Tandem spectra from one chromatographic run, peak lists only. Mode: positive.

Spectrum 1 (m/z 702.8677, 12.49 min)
683.4133 | 0.08
656.4849 | 0.08
563.5311 | 0.07
430.9123 | 0.17
418.2944 | 0.07
362.9258 | 0.35
294.9413 | 0.25
227.9543 | 0.10
227.7713 | 0.08
226.9515 | 1.00
223.1661 | 0.08
193.9270 | 0.08
184.0756 | 0.13
158.9632 | 0.14
133.9835 | 0.08
132.9839 | 0.08
131.0779 | 0.08
85.0656 | 0.11

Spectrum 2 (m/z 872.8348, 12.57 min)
869.4547 | 0.27
868.9815 | 0.28
770.8542 | 0.36
702.8439 | 0.31
643.5316 | 0.48
538.9040 | 0.33
498.8969 | 0.27
446.8766 | 0.28
430.9358 | 0.54
430.9097 | 0.48
362.9219 | 0.28
329.9982 | 0.37
320.1832 | 0.27
256.2792 | 0.37
242.9255 | 0.34
226.9488 | 1.00
158.9642 | 0.35
137.1168 | 0.26

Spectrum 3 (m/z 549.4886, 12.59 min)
549.4818 | 1.00
547.2394 | 0.22
520.6402 | 0.22
487.8266 | 0.20
483.3735 | 0.23
447.3811 | 0.33
443.3557 | 0.22
399.2634 | 0.25
323.1188 | 0.24
320.2222 | 0.20
299.2918 | 0.20
285.1253 | 0.26
258.8679 | 0.22
249.1053 | 0.31
212.1575 | 0.24
158.9616 | 0.22
158.1227 | 0.28
115.1549 | 0.27

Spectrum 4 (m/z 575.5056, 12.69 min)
575.4991 | 1.00
573.4839 | 0.62
573.4149 | 0.32
572.2866 | 0.28
572.2343 | 0.30
543.2964 | 0.29
536.4014 | 0.30
508.3513 | 0.27
371.1665 | 0.47
364.2354 | 0.27
360.2530 | 0.26
305.1944 | 0.34
293.1303 | 0.27
270.9747 | 0.45
239.0936 | 0.42
226.9471 | 0.27
159.0444 | 0.30
158.9629 | 0.30

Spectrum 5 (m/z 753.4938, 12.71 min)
751.4164 | 0.12
747.5486 | 0.13
712.3768 | 0.41
711.3748 | 0.42
710.3871 | 0.21
709.3801 | 0.45
685.4329 | 0.16
619.5204 | 0.27
618.5176 | 0.30
618.1285 | 0.13
617.5098 | 1.00
502.8678 | 0.12
375.2827 | 0.15
313.2699 | 0.15
235.0571 | 0.13
226.9529 | 0.24
184.0706 | 0.26
158.9695 | 0.13

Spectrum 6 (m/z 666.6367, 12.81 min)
664.6265 | 0.62
660.5847 | 0.26
603.5882 | 0.26
602.5222 | 0.52
601.5148 | 1.00
498.9109 | 0.24
390.1985 | 0.23
362.9307 | 0.41
338.3367 | 0.26
311.2937 | 0.31
309.2766 | 0.38
306.2516 | 0.29
283.2543 | 0.23
269.0399 | 0.24
227.1927 | 0.24
226.9504 | 0.90
158.9742 | 0.28
135.1212 | 0.26

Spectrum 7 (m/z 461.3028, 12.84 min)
459.4151 | 0.93
459.3218 | 0.83
441.8697 | 0.51
417.2986 | 0.80
417.2295 | 0.77
403.2950 | 0.51
401.3839 | 0.67
395.2708 | 0.55
393.1857 | 0.65
349.1908 | 0.64
347.2592 | 0.64
319.2260 | 0.54
317.1718 | 0.61
291.2226 | 0.52
226.9484 | 1.00
190.9775 | 0.91
160.9890 | 0.71
158.9614 | 0.61

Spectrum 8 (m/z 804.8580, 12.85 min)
790.5884 | 0.24
770.8765 | 0.25
747.4918 | 0.24
743.4998 | 0.36
710.3848 | 0.28
709.3761 | 0.50
634.8658 | 0.34
619.5276 | 0.23
430.9137 | 0.32
362.9250 | 0.63
312.3020 | 0.25
266.1727 | 0.30
226.9506 | 1.00
218.9196 | 0.26
184.0742 | 0.32
175.0126 | 0.26
146.9810 | 0.45
90.9782 | 0.25

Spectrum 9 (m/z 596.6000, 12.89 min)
596.5972 | 1.00
594.8472 | 0.06
593.7950 | 0.05
593.5236 | 0.05
566.0784 | 0.06
552.3418 | 0.05
341.3554 | 0.05
330.3333 | 0.05
313.3364 | 0.10
312.3272 | 0.45
311.2937 | 0.29
279.2043 | 0.05
268.2991 | 0.06
257.0687 | 0.10
256.9730 | 0.05
226.9543 | 0.11
200.0767 | 0.05
158.9687 | 0.05

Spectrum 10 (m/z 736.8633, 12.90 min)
734.5024 | 0.35
733.6743 | 0.30
733.4989 | 0.37
696.4839 | 0.35
671.5472 | 0.31
669.6364 | 0.64
653.3743 | 0.35
634.8815 | 0.34
559.5527 | 0.39
454.3313 | 0.40
430.9531 | 0.37
430.9087 | 0.64
362.9487 | 0.47
362.9209 | 0.82
361.2700 | 0.38
227.9542 | 0.36
226.9510 | 1.00
111.9901 | 0.48

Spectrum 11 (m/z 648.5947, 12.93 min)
648.5887 | 1.00
645.6178 | 0.25
645.5379 | 0.28
546.8044 | 0.22
444.1499 | 0.26
429.4229 | 0.34
373.1934 | 0.35
361.2790 | 0.24
340.3010 | 0.24
312.9450 | 0.28
243.9404 | 0.32
243.1011 | 0.22
242.9169 | 0.24
239.9267 | 0.30
226.9939 | 0.28
226.9543 | 0.47
160.9684 | 0.26
158.9685 | 0.37

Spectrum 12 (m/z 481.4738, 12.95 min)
481.4754 | 0.14
458.8239 | 0.13
451.2337 | 0.10
321.1727 | 0.11
301.1489 | 0.10
271.1477 | 0.13
268.2635 | 0.10
263.1282 | 0.12
252.2256 | 0.10
243.2537 | 0.21
242.2482 | 0.49
241.2342 | 0.11
240.2315 | 1.00
226.9525 | 0.10
224.2400 | 0.18
212.1108 | 0.11
147.0824 | 0.10
135.1232 | 0.14

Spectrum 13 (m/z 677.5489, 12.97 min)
677.5486 | 1.00
675.5432 | 0.31
675.3856 | 0.21
675.2804 | 0.22
655.1003 | 0.21
606.5087 | 0.22
465.2331 | 0.22
430.9181 | 0.30
419.2922 | 0.21
393.2294 | 0.21
376.1130 | 0.20
361.2463 | 0.22
327.1746 | 0.26
314.2987 | 0.19
270.9864 | 0.35
228.9498 | 0.21
226.9516 | 0.58
162.9966 | 0.19

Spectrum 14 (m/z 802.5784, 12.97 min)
802.5793 | 0.23
743.5056 | 0.50
741.4527 | 0.20
732.4829 | 0.17
678.8721 | 0.16
621.4909 | 0.15
566.8854 | 0.19
541.5450 | 0.15
532.3826 | 0.16
498.9097 | 0.32
430.9127 | 0.21
362.9261 | 0.20
311.2104 | 0.16
226.9508 | 1.00
184.0712 | 0.22
164.1082 | 0.18
109.0962 | 0.16
75.0687 | 0.16

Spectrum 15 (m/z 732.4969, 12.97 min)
732.4946 | 1.00
729.6248 | 0.24
649.6139 | 0.22
570.6840 | 0.26
472.2608 | 0.22
465.2159 | 0.34
463.2661 | 0.23
447.2926 | 0.27
420.8698 | 0.22
362.9252 | 0.35
325.0621 | 0.22
279.9799 | 0.24
261.2766 | 0.22
226.9490 | 0.87
184.0709 | 0.24
184.0033 | 0.30
164.0151 | 0.24
158.9671 | 0.27

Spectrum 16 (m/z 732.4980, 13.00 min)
730.5751 | 0.43
728.4608 | 0.41
690.4486 | 0.47
689.4980 | 0.50
667.5335 | 0.43
659.5563 | 0.42
558.8488 | 0.42
553.4722 | 0.73
551.4340 | 0.43
491.1524 | 0.43
430.9154 | 0.96
362.9322 | 0.50
329.2500 | 0.43
226.9486 | 1.00
158.9603 | 0.55
145.9918 | 0.42
137.1352 | 0.54
113.1276 | 0.42

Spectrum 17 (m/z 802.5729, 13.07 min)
802.5740 | 0.67
800.5272 | 0.32
770.8688 | 0.30
741.4371 | 0.31
733.4957 | 0.41
732.4901 | 0.36
617.4566 | 0.28
498.9030 | 0.33
465.2085 | 0.30
436.2268 | 0.25
362.9237 | 0.57
265.1907 | 0.25
256.9606 | 0.29
226.9484 | 1.00
213.1637 | 0.24
208.0003 | 0.25
184.0722 | 0.26
71.0233 | 0.26

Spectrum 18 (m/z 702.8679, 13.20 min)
700.6160 | 0.02
570.8744 | 0.03
563.5361 | 0.02
498.8937 | 0.04
439.4101 | 0.02
430.9117 | 0.08
363.9218 | 0.05
362.9256 | 0.23
294.9850 | 0.02
294.9373 | 0.16
228.9604 | 0.04
227.9543 | 0.04
226.9505 | 1.00
195.0004 | 0.02
184.0720 | 0.25
158.9625 | 0.09

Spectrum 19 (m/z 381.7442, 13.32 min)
364.2533 | 0.19
359.1942 | 0.17
352.8496 | 0.19
342.1819 | 0.26
341.1760 | 1.00
328.8817 | 0.24
321.3720 | 0.21
321.1724 | 0.18
317.1557 | 0.20
313.1777 | 0.19
308.8423 | 0.19
285.8739 | 0.19
239.0591 | 0.21
232.9239 | 0.21
215.9954 | 0.17
214.9189 | 0.19
183.0221 | 0.19
181.9903 | 0.17

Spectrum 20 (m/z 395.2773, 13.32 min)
391.2235 | 0.43
386.7771 | 0.43
368.1956 | 1.00
367.1946 | 0.99
326.1928 | 0.43
321.2401 | 0.39
318.2278 | 0.45
303.1852 | 0.77
270.1593 | 0.39
267.8139 | 0.39
267.1638 | 0.63
243.1449 | 0.39
242.1751 | 0.45
228.9553 | 0.39
166.0525 | 0.39
162.9505 | 0.39
137.0442 | 0.39
124.9983 | 0.62

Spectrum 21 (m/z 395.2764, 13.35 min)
395.2724 | 0.51
385.2097 | 0.33
372.7753 | 0.31
368.1918 | 0.48
367.1886 | 1.00
362.8880 | 0.30
342.2937 | 0.37
324.8937 | 0.31
317.1713 | 0.34
295.1898 | 0.50
290.9541 | 0.32
285.1699 | 0.42
281.1086 | 0.33
267.1614 | 0.38
261.1603 | 0.38
222.8748 | 0.30
203.9978 | 0.31
184.0704 | 0.62

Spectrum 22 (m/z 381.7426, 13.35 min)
345.0585 | 0.18
343.7850 | 0.20
343.1805 | 0.30
341.1772 | 1.00
340.1621 | 0.18
339.3812 | 0.18
337.1972 | 0.17
329.1956 | 0.17
322.8856 | 0.18
298.8914 | 0.18
295.7027 | 0.19
284.2955 | 0.17
277.2535 | 0.22
250.9341 | 0.18
242.9247 | 0.17
163.9957 | 0.20
118.9352 | 0.16
107.0848 | 0.22

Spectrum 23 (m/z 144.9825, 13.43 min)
131.9559 | 0.24
131.9308 | 0.34
122.0154 | 0.41
121.9642 | 1.00
117.0361 | 0.21
116.9372 | 0.31
105.1315 | 0.05
104.0088 | 0.51
103.9548 | 0.44
102.0144 | 0.41
84.9592 | 0.32

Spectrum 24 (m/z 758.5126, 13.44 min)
698.6742 | 0.35
673.1096 | 0.38
658.7691 | 0.32
611.6956 | 0.43
604.1288 | 0.37
595.4922 | 0.38
577.5392 | 0.44
576.5704 | 0.33
575.5316 | 0.91
500.8710 | 0.33
498.9671 | 0.45
418.8798 | 0.38
359.2559 | 0.32
337.7123 | 0.28
204.0872 | 0.39
184.0710 | 1.00
135.0514 | 0.32
120.9741 | 0.28

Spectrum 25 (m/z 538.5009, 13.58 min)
507.6052 | 0.37
507.4966 | 0.73
499.0075 | 0.51
498.4925 | 0.92
480.4784 | 0.69
480.1979 | 0.39
464.8680 | 0.44
453.7672 | 0.38
451.4886 | 1.00
446.8916 | 0.40
446.8585 | 0.81
442.4877 | 0.40
434.8394 | 0.37
422.8416 | 0.35
414.4660 | 0.34
395.4828 | 0.70
386.4758 | 0.53
265.9648 | 0.38

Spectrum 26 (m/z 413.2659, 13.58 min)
388.2978 | 0.41
375.8650 | 0.42
372.8556 | 0.41
370.8727 | 0.90
360.8635 | 0.56
357.8961 | 0.47
356.8771 | 0.48
353.6718 | 0.52
328.8814 | 0.46
323.1427 | 0.47
321.3254 | 0.46
311.8976 | 0.56
274.8946 | 1.00
270.9115 | 0.63
256.8740 | 0.43
251.2342 | 0.60
240.0316 | 0.45
203.1094 | 0.46

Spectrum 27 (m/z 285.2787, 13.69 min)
281.9263 | 0.46
272.8961 | 0.52
268.0744 | 0.48
264.9185 | 0.55
244.9378 | 1.00
242.8939 | 0.55
234.9531 | 0.89
224.9433 | 0.59
216.0072 | 0.41
203.1777 | 0.42
200.9442 | 0.44
198.9361 | 0.49
182.9227 | 0.52
179.9889 | 0.41
171.9554 | 0.64
166.9611 | 0.43
118.9157 | 0.43
59.9394 | 0.44

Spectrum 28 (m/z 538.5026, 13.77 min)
507.4967 | 1.00
507.4446 | 0.36
498.9186 | 0.35
498.4934 | 0.94
480.4762 | 0.83
464.8762 | 0.42
459.0026 | 0.34
451.9943 | 0.35
446.8647 | 0.82
445.1952 | 0.34
442.4837 | 0.61
433.4807 | 0.34
424.9921 | 0.40
413.3299 | 0.38
404.4811 | 0.34
398.8731 | 0.34
395.4818 | 0.41
315.9930 | 0.39

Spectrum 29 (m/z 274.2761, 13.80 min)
260.0430 | 0.35
252.9630 | 0.55
248.9384 | 0.36
235.9550 | 0.43
234.9501 | 1.00
219.0932 | 0.43
218.9314 | 0.35
216.9417 | 0.95
215.8960 | 0.35
208.9650 | 0.38
201.9237 | 0.36
198.9557 | 0.44
198.9260 | 0.60
180.9454 | 0.34
178.9604 | 0.33
168.9225 | 0.67
166.9996 | 0.40
140.9190 | 0.79

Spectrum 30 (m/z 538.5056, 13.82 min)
507.4955 | 0.46
499.0829 | 0.16
498.9941 | 0.18
498.4872 | 1.00
480.4806 | 0.32
466.8638 | 0.17
464.8759 | 0.25
460.5038 | 0.18
453.1409 | 0.22
451.9858 | 0.35
451.4821 | 0.28
446.8614 | 0.24
442.4840 | 0.39
425.1971 | 0.19
422.8953 | 0.16
404.4871 | 0.27
338.4183 | 0.22
155.0090 | 0.16

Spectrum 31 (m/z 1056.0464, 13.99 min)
1021.5794 | 0.13
978.1362 | 0.37
945.2374 | 0.27
945.0082 | 0.16
943.9772 | 1.00
927.2902 | 0.27
923.9137 | 0.32
921.9982 | 0.32
904.6151 | 0.15
855.6154 | 0.52
797.6445 | 0.29
670.7792 | 0.25
136.0077 | 0.29
135.0548 | 0.40

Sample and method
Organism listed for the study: Bryozoan and Tunicates
Instrument: maXis
Study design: Extracts of bryozoan and tunicate invertebrates from a reef were profiled by UPLC-MS/MS for molecular networking.
Preparation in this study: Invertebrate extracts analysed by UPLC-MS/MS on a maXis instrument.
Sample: material: invertebrate extract (bryozoan or tunicate); method: UPLC-MS/MS, maXis
Project: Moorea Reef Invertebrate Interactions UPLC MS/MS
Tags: SILAC, Yeast
